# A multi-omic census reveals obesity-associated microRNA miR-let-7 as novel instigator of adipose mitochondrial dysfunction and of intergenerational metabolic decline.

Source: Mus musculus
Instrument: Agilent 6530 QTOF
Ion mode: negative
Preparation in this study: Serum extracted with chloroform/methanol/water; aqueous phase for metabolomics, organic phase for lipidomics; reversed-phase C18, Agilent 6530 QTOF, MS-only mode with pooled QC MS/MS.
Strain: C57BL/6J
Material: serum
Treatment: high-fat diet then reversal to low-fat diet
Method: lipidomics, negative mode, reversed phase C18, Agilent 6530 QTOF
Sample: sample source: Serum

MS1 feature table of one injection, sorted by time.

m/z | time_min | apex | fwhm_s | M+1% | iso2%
839.023 | 11.27 | 1.4e3 | 17 | - | -
356.971 | 11.27 | 1.4e3 | 8 | - | -
195.088 | 11.27 | 1.2e3 | 11 | - | -
363.253 | 11.28 | 2.1e3 | 23 | - | -
403.123 | 11.28 | 1.5e3 | 17 | - | -
212.101 | 11.28 | 1.3e3 | 27 | - | -
325.187 | 11.29 | 2.4e3 | 33 | - | -
422.998 | 11.29 | 1.3e3 | 21 | - | -
908.997 | 11.29 | 1.2e3 | 8 | - | -
1035.246 | 11.29 | 1.1e3 | 2 | - | -
353.208 | 11.30 | 2.4e3 | 82 | - | -
529.012 | 11.30 | 1.3e3 | 2 | - | -
395.392 | 11.30 | 1.2e3 | 14 | - | -
160.061 | 11.30 | 1.1e3 | 8 | - | -
365.032 | 11.31 | 2.7e3 | 59 | - | -
221.003 | 11.31 | 1.8e3 | 70 | - | -
227.205 | 11.31 | 1.8e3 | 32 | - | -
859.010 | 11.31 | 1.3e3 | 75 | - | -
581.041 | 11.31 | 1.6e3 | 6 | - | -
159.080 | 11.32 | 2.5e3 | 7 | - | -
381.234 | 11.32 | 1.3e3 | 5 | - | -
581.395 | 11.32 | 1.3e3 | 28 | - | -
472.013 | 11.32 | 1.2e3 | 6 | - | -
347.149 | 11.32 | 1.1e3 | 3 | - | -
279.236 | 11.33 | 3.1e3 | 86 | - | -
288.020 | 11.33 | 2.5e3 | 15 | - | -
375.182 | 11.33 | 1.9e3 | 19 | - | -
663.027 | 11.33 | 1.3e3 | 7 | - | -
182.992 | 11.33 | 1.1e3 | 5 | - | -
241.219 | 11.34 | 1.3e3 | 3 | - | -
930.984 | 11.34 | 1.2e3 | 79 | - | -
299.150 | 11.35 | 1.6e3 | 5 | - | -
373.204 | 11.35 | 1.2e3 | 6 | - | -
203.106 | 11.35 | 1.1e3 | 33 | - | -
487.308 | 11.36 | 1.7e3 | 91 | - | -
489.290 | 11.36 | 1.3e3 | 25 | - | -
156.033 | 11.36 | 1.2e3 | 4 | - | -
225.999 | 11.36 | 1.6e3 | 23 | - | -
745.015 | 11.36 | 1.3e3 | 49 | - | -
1175.771 | 11.36 | 1.3e3 | 5 | - | -
269.249 | 11.37 | 1.6e3 | 16 | - | -
197.967 | 11.37 | 1.1e3 | 15 | - | -
449.010 | 11.38 | 2.1e3 | 10 | - | -
192.960 | 11.38 | 1.2e3 | 3 | - | -
101.002 | 11.39 | 2.2e3 | 10 | - | -
464.138 | 11.39 | 1.2e3 | 23 | - | -
554.015 | 11.39 | 1.2e3 | 9 | - | -
170.011 | 11.39 | 1.2e3 | 29 | - | -
234.978 | 11.39 | 1.1e3 | 4 | - | -
908.999 | 11.39 | 1.1e3 | 4 | - | -
271.088 | 11.39 | 1.1e3 | 2 | - | -
456.026 | 11.40 | 1.3e3 | 8 | - | -
379.103 | 11.40 | 1.2e3 | 4 | - | -
469.266 | 11.40 | 1.2e3 | 4 | - | -
389.036 | 11.41 | 1.6e3 | 3 | - | -
949.007 | 11.41 | 1.5e3 | 6 | - | -
155.005 | 11.41 | 3.3e3 | 18 | - | -
261.138 | 11.41 | 1.2e3 | 26 | - | -
469.207 | 11.42 | 1.9e3 | 9 | - | -
219.010 | 11.42 | 1.6e3 | 50 | - | -
139.010 | 11.42 | 1.4e3 | 54 | - | -
241.219 | 11.42 | 1.3e3 | 19 | - | -
687.010 | 11.42 | 1.3e3 | 9 | - | -
181.074 | 11.42 | 1.3e3 | 4 | - | -
827.002 | 11.42 | 1.2e3 | 18 | - | -
274.967 | 11.42 | 1.1e3 | 2 | - | -
732.994 | 11.42 | 1.1e3 | 13 | - | -
785.009 | 11.43 | 2.9e3 | 265 | - | -
98.944 | 11.43 | 2.0e3 | 146 | - | -
423.131 | 11.43 | 1.8e3 | 3 | - | -
478.993 | 11.43 | 1.7e3 | 86 | 44 | -
225.996 | 11.43 | 1.4e3 | 3 | - | -
113.075 | 11.44 | 2.5e3 | 10 | - | -
359.000 | 11.44 | 2.0e3 | 24 | - | -
219.009 | 11.44 | 1.5e3 | 22 | - | -
303.003 | 11.44 | 1.3e3 | 14 | - | -
512.355 | 11.44 | 1.1e3 | 26 | - | -
867.010 | 11.45 | 2.0e3 | 287 | 42 | -
663.034 | 11.45 | 1.3e3 | 4 | - | -
793.003 | 11.45 | 1.1e3 | 12 | - | -
225.025 | 11.46 | 2.1e3 | 10 | - | -
102.936 | 11.46 | 1.1e3 | 10 | - | -
423.141 | 11.46 | 1.4e3 | 6 | - | -
635.031 | 11.46 | 1.4e3 | 34 | - | -
447.033 | 11.47 | 2.6e3 | 3 | - | -
415.310 | 11.47 | 1.4e3 | 53 | - | -
169.066 | 11.47 | 1.2e3 | 24 | - | -
308.009 | 11.47 | 1.1e3 | 3 | - | -
341.114 | 11.48 | 1.9e3 | 17 | - | -
813.009 | 11.48 | 1.5e3 | 4 | - | -
233.034 | 11.48 | 1.2e3 | 12 | - | -
1043.035 | 11.48 | 1.1e3 | 13 | - | -
373.201 | 11.48 | 1.1e3 | 5 | - | -
695.011 | 11.49 | 2.1e3 | 128 | - | -
226.001 | 11.49 | 1.5e3 | 3 | - | -
192.963 | 11.49 | 1.2e3 | 17 | - | -
704.009 | 11.49 | 1.2e3 | 82 | - | -
627.215 | 11.49 | 1.1e3 | 4 | - | -
769.004 | 11.49 | 1.1e3 | 16 | - | -
777.011 | 11.50 | 1.4e3 | 16 | - | -
472.014 | 11.50 | 1.3e3 | 4 | - | -
441.002 | 11.50 | 1.9e3 | 8 | - | -
337.234 | 11.50 | 1.8e3 | 10 | - | -
397.228 | 11.50 | 1.6e3 | 26 | - | -
547.018 | 11.50 | 1.2e3 | 46 | - | -
438.972 | 11.51 | 2.1e3 | 150 | - | -
531.007 | 11.51 | 2.0e3 | 43 | - | -
465.017 | 11.52 | 1.5e3 | 67 | - | -
1079.980 | 11.52 | 1.5e3 | 45 | 66 | -
306.221 | 11.52 | 1.1e3 | 7 | - | -
294.183 | 11.53 | 1.3e3 | 41 | - | -
130.948 | 11.53 | 1.2e3 | 35 | - | -
401.134 | 11.53 | 1.1e3 | 3 | - | -
385.001 | 11.53 | 1.1e3 | 20 | - | -
142.118 | 11.54 | 1.5e3 | 3 | - | -
663.025 | 11.54 | 1.5e3 | 14 | - | -
472.009 | 11.55 | 1.6e3 | 12 | - | -
301.012 | 11.55 | 1.6e3 | 54 | - | -
159.080 | 11.56 | 2.7e3 | 11 | - | -
851.000 | 11.56 | 1.2e3 | 4 | - | -
146.980 | 11.56 | 1.2e3 | 6 | - | -
629.021 | 11.57 | 1.4e3 | 45 | - | -
381.229 | 11.57 | 1.2e3 | 11 | - | -
155.030 | 11.58 | 1.9e3 | 7 | - | -
358.996 | 11.58 | 1.8e3 | 9 | - | -
339.202 | 11.58 | 1.5e3 | 13 | - | -
581.039 | 11.59 | 1.8e3 | 27 | - | -
554.016 | 11.59 | 1.1e3 | 11 | - | -
396.993 | 11.59 | 1.1e3 | 20 | - | -
341.113 | 11.60 | 2.1e3 | 24 | - | -
101.023 | 11.60 | 1.9e3 | 4 | - | -
375.181 | 11.60 | 1.5e3 | 34 | - | -
1012.981 | 11.60 | 1.2e3 | 28 | - | -
469.205 | 11.60 | 1.8e3 | 7 | - | -
422.999 | 11.60 | 1.1e3 | 22 | - | -
276.996 | 11.61 | 2.3e3 | 22 | - | -
225.030 | 11.61 | 2.3e3 | 2 | - | -
449.008 | 11.61 | 1.9e3 | 13 | - | -
203.033 | 11.61 | 1.8e3 | 21 | - | -
423.130 | 11.61 | 1.6e3 | 2 | - | -
478.994 | 11.61 | 1.4e3 | 58 | - | -
179.065 | 11.61 | 1.2e3 | 6 | - | -
212.104 | 11.61 | 1.2e3 | 9 | - | -
514.326 | 11.61 | 1.2e3 | 19 | - | -
465.022 | 11.62 | 1.2e3 | 3 | - | -
1030.998 | 11.62 | 1.1e3 | 30 | - | -
221.005 | 11.63 | 1.4e3 | 5 | - | -
693.003 | 11.63 | 1.4e3 | 4 | - | -
151.002 | 11.63 | 1.2e3 | 5 | - | -
217.126 | 11.64 | 2.2e3 | 12 | - | -
650.996 | 11.64 | 1.4e3 | 18 | - | -
181.073 | 11.64 | 1.2e3 | 12 | - | -
464.141 | 11.64 | 1.1e3 | 3 | - | -
403.122 | 11.65 | 1.2e3 | 20 | - | -
504.135 | 11.65 | 1.2e3 | 28 | - | -
547.021 | 11.65 | 1.1e3 | 10 | - | -
101.004 | 11.66 | 2.3e3 | 10 | - | -
523.002 | 11.66 | 1.8e3 | 10 | - | -
383.016 | 11.66 | 1.4e3 | 71 | - | -
423.139 | 11.66 | 1.4e3 | 2 | - | -
908.993 | 11.66 | 1.3e3 | 5 | - | -
182.994 | 11.66 | 1.1e3 | 16 | - | -
253.036 | 11.67 | 2.3e3 | 45 | - | -
997.005 | 11.67 | 1.4e3 | 34 | - | -
233.031 | 11.67 | 1.3e3 | 4 | - | -
732.997 | 11.68 | 1.3e3 | 14 | - | -
611.018 | 11.69 | 1.6e3 | 3 | - | -
711.016 | 11.69 | 1.2e3 | 65 | - | -
560.995 | 11.70 | 1.6e3 | 148 | - | -
340.132 | 11.70 | 1.2e3 | 9 | - | -
657.018 | 11.70 | 1.1e3 | 56 | - | -
687.003 | 11.70 | 1.5e3 | 18 | - | -
464.136 | 11.70 | 1.3e3 | 13 | - | -
367.016 | 11.70 | 1.2e3 | 12 | - | -
282.979 | 11.71 | 2.0e3 | 37 | - | -
134.050 | 11.71 | 1.3e3 | 25 | - | -
529.018 | 11.72 | 1.7e3 | 13 | - | -
423.136 | 11.72 | 1.5e3 | 2 | - | -
174.006 | 11.72 | 1.4e3 | 35 | - | -
113.075 | 11.73 | 2.6e3 | 10 | - | -
620.026 | 11.73 | 1.1e3 | 17 | - | -
288.021 | 11.74 | 2.9e3 | 13 | - | -
101.009 | 11.75 | 2.1e3 | 4 | - | -
146.976 | 11.75 | 1.2e3 | 3 | - | -
520.969 | 11.76 | 2.2e3 | 41 | - | -
202.036 | 11.76 | 1.5e3 | 39 | - | -
239.002 | 11.76 | 1.5e3 | 20 | - | -
423.129 | 11.76 | 1.4e3 | 13 | - | -
827.012 | 11.76 | 1.4e3 | 16 | - | -
182.990 | 11.76 | 1.1e3 | 4 | - | -
337.233 | 11.77 | 1.4e3 | 18 | - | -
274.969 | 11.77 | 1.3e3 | 3 | - | -
520.910 | 11.77 | 1.1e3 | 2 | - | -
422.999 | 11.78 | 1.1e3 | 9 | - | -
482.153 | 11.79 | 1.5e3 | 40 | - | -
151.001 | 11.79 | 1.3e3 | 11 | - | -
340.125 | 11.79 | 1.2e3 | 7 | - | -
288.015 | 11.79 | 2.8e3 | 6 | - | -
379.089 | 11.79 | 1.2e3 | 10 | - | -
159.080 | 11.80 | 2.6e3 | 5 | - | -
219.008 | 11.80 | 1.4e3 | 4 | - | -
212.103 | 11.80 | 1.2e3 | 16 | - | -
483.144 | 11.80 | 1.2e3 | 5 | - | -
203.106 | 11.80 | 1.1e3 | 13 | - | -
101.022 | 11.81 | 1.8e3 | 7 | - | -
269.249 | 11.81 | 1.1e3 | 7 | - | -
441.002 | 11.82 | 1.8e3 | 24 | - | -
297.086 | 11.82 | 1.3e3 | 17 | - | -
319.235 | 11.82 | 1.3e3 | 12 | - | -
447.027 | 11.83 | 2.8e3 | 20 | - | -
505.002 | 11.84 | 2.2e3 | 322 | - | -
274.965 | 11.84 | 1.1e3 | 7 | - | -
225.026 | 11.84 | 2.0e3 | 14 | - | -
397.234 | 11.84 | 1.2e3 | 6 | - | -
793.010 | 11.84 | 1.1e3 | 18 | - | -
101.001 | 11.85 | 2.2e3 | 6 | - | -
226.000 | 11.85 | 1.7e3 | 29 | - | -
421.166 | 11.85 | 1.4e3 | 4 | - | -
711.021 | 11.85 | 1.2e3 | 15 | - | -
217.168 | 11.85 | 1.2e3 | 5 | - | -
538.027 | 11.85 | 1.2e3 | 13 | - | -
449.011 | 11.87 | 1.7e3 | 19 | - | -
359.001 | 11.88 | 2.1e3 | 27 | - | -
1176.785 | 11.89 | 1.5e3 | 6 | - | -
633.230 | 11.89 | 1.2e3 | 3 | - | -
469.205 | 11.89 | 2.0e3 | 16 | - | -
465.018 | 11.89 | 1.6e3 | 65 | - | -
464.139 | 11.89 | 1.4e3 | 13 | - | -
308.006 | 11.90 | 1.5e3 | 21 | - | -
146.975 | 11.90 | 1.4e3 | 9 | - | -
198.044 | 11.91 | 1.3e3 | 5 | - | -
288.018 | 11.92 | 2.6e3 | 4 | - | -
225.027 | 11.92 | 1.8e3 | 5 | - | -
203.032 | 11.92 | 1.8e3 | 11 | - | -
581.031 | 11.92 | 1.6e3 | 3 | - | -
297.089 | 11.92 | 1.3e3 | 9 | - | -
170.010 | 11.92 | 1.1e3 | 7 | - | -
276.995 | 11.93 | 2.4e3 | 9 | - | -
113.074 | 11.94 | 2.8e3 | 11 | - | -
531.008 | 11.94 | 1.8e3 | 16 | - | -
663.037 | 11.94 | 1.7e3 | 9 | - | -
301.009 | 11.94 | 1.5e3 | 3 | - | -
656.888 | 11.94 | 1.3e3 | 50 | - | -
221.002 | 11.95 | 1.5e3 | 4 | - | -
156.032 | 11.95 | 1.1e3 | 19 | - | -
358.997 | 11.96 | 2.3e3 | 10 | - | -
155.032 | 11.97 | 1.9e3 | 5 | - | -
489.289 | 11.97 | 1.1e3 | 3 | - | -
547.019 | 11.98 | 1.4e3 | 16 | - | -
921.020 | 11.98 | 1.1e3 | 16 | - | -
693.013 | 11.99 | 1.4e3 | 30 | - | -
423.133 | 11.99 | 1.4e3 | 4 | - | -
219.012 | 11.99 | 1.2e3 | 5 | - | -
867.013 | 11.99 | 1.7e3 | 8 | - | -
138.024 | 11.99 | 1.1e3 | 27 | - | -
101.003 | 12.00 | 2.2e3 | 8 | - | -
469.205 | 12.00 | 2.1e3 | 4 | - | -
203.034 | 12.00 | 1.6e3 | 10 | - | -
483.138 | 12.00 | 1.1e3 | 27 | - | -
374.030 | 12.00 | 1.1e3 | 8 | - | -
469.275 | 12.01 | 1.3e3 | 11 | - | -
396.990 | 12.01 | 1.1e3 | 14 | - | -
865.023 | 12.02 | 1.4e3 | 79 | - | -
155.008 | 12.03 | 3.4e3 | 10 | - | -
896.993 | 12.04 | 1.2e3 | 30 | - | -
551.221 | 12.04 | 1.7e3 | 5 | - | -
102.937 | 12.04 | 1.1e3 | 32 | - | -
947.017 | 12.06 | 1.1e3 | 7 | - | -
274.968 | 12.06 | 1.1e3 | 13 | - | -
365.033 | 12.07 | 2.4e3 | 11 | - | -
239.007 | 12.07 | 1.2e3 | 3 | - | -
874.030 | 12.07 | 1.2e3 | 14 | - | -
531.015 | 12.08 | 1.6e3 | 2 | - | -
202.034 | 12.08 | 1.4e3 | 10 | - | -
1018.995 | 12.08 | 1.3e3 | 59 | - | -
627.216 | 12.08 | 1.2e3 | 17 | - | -
301.011 | 12.08 | 1.7e3 | 21 | - | -
297.088 | 12.08 | 1.2e3 | 4 | - | -
146.973 | 12.09 | 1.4e3 | 17 | - | -
381.171 | 12.09 | 1.2e3 | 4 | - | -
161.049 | 12.09 | 1.1e3 | 18 | - | -
529.009 | 12.10 | 1.9e3 | 4 | - | -
203.037 | 12.11 | 1.6e3 | 7 | - | -
1062.009 | 12.12 | 1.1e3 | 54 | - | -
311.172 | 12.13 | 1.8e3 | 16 | - | -
732.994 | 12.13 | 1.4e3 | 23 | - | -
195.090 | 12.13 | 1.1e3 | 2 | - | -
219.010 | 12.13 | 1.5e3 | 9 | - | -
486.989 | 12.13 | 1.1e3 | 8 | - | -
101.004 | 12.14 | 2.4e3 | 10 | - | -
581.041 | 12.14 | 2.1e3 | 29 | - | -
233.034 | 12.14 | 1.2e3 | 17 | - | -
155.032 | 12.15 | 1.7e3 | 7 | - | -
745.023 | 12.15 | 1.5e3 | 15 | - | -
319.234 | 12.16 | 1.7e3 | 30 | - | -
446.206 | 12.16 | 1.7e3 | 16 | - | -
375.182 | 12.16 | 1.6e3 | 39 | - | -
297.087 | 12.16 | 1.3e3 | 19 | - | -
139.010 | 12.16 | 1.3e3 | 4 | - | -
363.137 | 12.16 | 1.2e3 | 9 | - | -
340.129 | 12.16 | 1.2e3 | 27 | - | -
182.994 | 12.16 | 1.2e3 | 9 | - | -
181.076 | 12.16 | 1.2e3 | 3 | - | -
538.027 | 12.17 | 1.3e3 | 43 | - | -
241.100 | 12.17 | 1.1e3 | 6 | - | -
486.996 | 12.18 | 1.2e3 | 22 | - | -
403.118 | 12.18 | 1.1e3 | 4 | - | -
775.012 | 12.18 | 1.1e3 | 34 | - | -
469.205 | 12.18 | 2.4e3 | 20 | - | -
341.111 | 12.18 | 1.9e3 | 7 | - | -
636.017 | 12.18 | 1.6e3 | 42 | - | -
693.003 | 12.18 | 1.5e3 | 3 | - | -
793.011 | 12.18 | 1.2e3 | 18 | - | -
482.155 | 12.19 | 1.2e3 | 14 | - | -
421.163 | 12.19 | 1.1e3 | 7 | - | -
225.028 | 12.20 | 2.1e3 | 36 | - | -
949.009 | 12.20 | 1.3e3 | 37 | - | -
337.234 | 12.20 | 1.2e3 | 10 | - | -
447.026 | 12.21 | 3.1e3 | 19 | - | -
529.016 | 12.21 | 1.9e3 | 10 | - | -
101.020 | 12.21 | 1.7e3 | 3 | - | -
195.085 | 12.21 | 1.3e3 | 6 | - | -
151.002 | 12.22 | 1.3e3 | 22 | - | -
367.025 | 12.22 | 1.2e3 | 2 | - | -
225.999 | 12.23 | 2.0e3 | 29 | - | -
219.008 | 12.23 | 1.3e3 | 3 | - | -
160.060 | 12.23 | 1.1e3 | 7 | - | -
283.036 | 12.23 | 3.4e3 | 62 | - | -
221.004 | 12.23 | 1.6e3 | 68 | - | -
382.136 | 12.23 | 1.3e3 | 15 | - | -
181.073 | 12.23 | 1.3e3 | 6 | - | -
724.998 | 12.24 | 1.6e3 | 179 | - | -
299.149 | 12.24 | 1.5e3 | 7 | - | -
271.090 | 12.24 | 1.4e3 | 51 | - | -
270.093 | 12.24 | 1.2e3 | 26 | - | -
1031.001 | 12.24 | 1.2e3 | 8 | - | -
365.032 | 12.25 | 2.8e3 | 42 | - | -
389.033 | 12.25 | 2.5e3 | 73 | - | -
423.129 | 12.25 | 1.4e3 | 11 | - | -
203.036 | 12.25 | 1.3e3 | 4 | - | -
947.016 | 12.25 | 1.1e3 | 11 | - | -
693.006 | 12.26 | 1.5e3 | 5 | - | -
102.938 | 12.28 | 1.1e3 | 20 | - | -
520.910 | 12.28 | 1.8e3 | 2 | - | -
792.863 | 12.28 | 1.7e3 | 19 | - | -
663.035 | 12.28 | 1.6e3 | 29 | - | -
656.890 | 12.28 | 1.1e3 | 14 | - | -
253.036 | 12.29 | 2.3e3 | 29 | - | -
376.103 | 12.29 | 1.3e3 | 8 | - | -
799.025 | 12.29 | 1.2e3 | 17 | - | -
303.004 | 12.29 | 1.2e3 | 39 | - | -
146.971 | 12.30 | 1.3e3 | 8 | - | -
415.309 | 12.30 | 1.3e3 | 52 | - | -
385.004 | 12.30 | 1.2e3 | 22 | - | -
449.014 | 12.31 | 2.0e3 | 16 | - | -
581.394 | 12.31 | 1.2e3 | 37 | - | -
629.022 | 12.32 | 1.5e3 | 112 | - | -
401.132 | 12.32 | 1.3e3 | 5 | - | -
547.020 | 12.32 | 1.2e3 | 39 | - | -
282.255 | 12.33 | 1.6e3 | 11 | - | -
169.065 | 12.33 | 1.2e3 | 10 | - | -
181.068 | 12.33 | 1.2e3 | 4 | - | -
568.996 | 12.34 | 1.3e3 | 37 | - | -
307.032 | 12.35 | 2.6e3 | 83 | - | -
949.003 | 12.35 | 1.2e3 | 3 | - | -
271.087 | 12.35 | 1.2e3 | 6 | - | -
219.012 | 12.35 | 1.1e3 | 4 | - | -
134.049 | 12.36 | 1.5e3 | 23 | - | -
478.988 | 12.36 | 1.2e3 | 4 | - | -
203.036 | 12.37 | 1.7e3 | 4 | - | -
693.015 | 12.37 | 1.4e3 | 6 | - | -
241.097 | 12.37 | 1.2e3 | 6 | - | -
389.036 | 12.38 | 2.4e3 | 6 | - | -
308.004 | 12.38 | 2.0e3 | 47 | - | -
745.032 | 12.38 | 1.6e3 | 10 | - | -
303.005 | 12.38 | 1.3e3 | 19 | - | -
464.140 | 12.39 | 1.5e3 | 35 | - | -
711.015 | 12.40 | 1.4e3 | 31 | - | -
151.004 | 12.40 | 1.2e3 | 5 | - | -
113.074 | 12.41 | 2.8e3 | 5 | - | -
1080.985 | 12.41 | 1.3e3 | 69 | - | -
1012.987 | 12.41 | 1.2e3 | 45 | - | -
373.204 | 12.41 | 1.2e3 | 54 | - | -
159.081 | 12.42 | 2.8e3 | 11 | - | -
279.236 | 12.42 | 2.4e3 | 108 | - | -
551.220 | 12.42 | 1.9e3 | 9 | - | -
531.013 | 12.42 | 1.7e3 | 18 | - | -
1060.997 | 12.42 | 1.3e3 | 69 | - | -
325.184 | 12.42 | 1.3e3 | 5 | - | -
531.005 | 12.42 | 1.6e3 | 4 | - | -
775.011 | 12.42 | 1.2e3 | 16 | - | -
897.000 | 12.42 | 1.1e3 | 15 | - | -
482.154 | 12.43 | 1.3e3 | 42 | - | -
793.011 | 12.43 | 1.1e3 | 4 | - | -
288.014 | 12.44 | 3.2e3 | 5 | - | -
353.207 | 12.44 | 1.2e3 | 3 | - | -
102.936 | 12.44 | 1.2e3 | 7 | - | -
195.088 | 12.45 | 1.2e3 | 4 | - | -
269.249 | 12.45 | 1.1e3 | 3 | - | -
745.024 | 12.46 | 1.6e3 | 12 | - | -
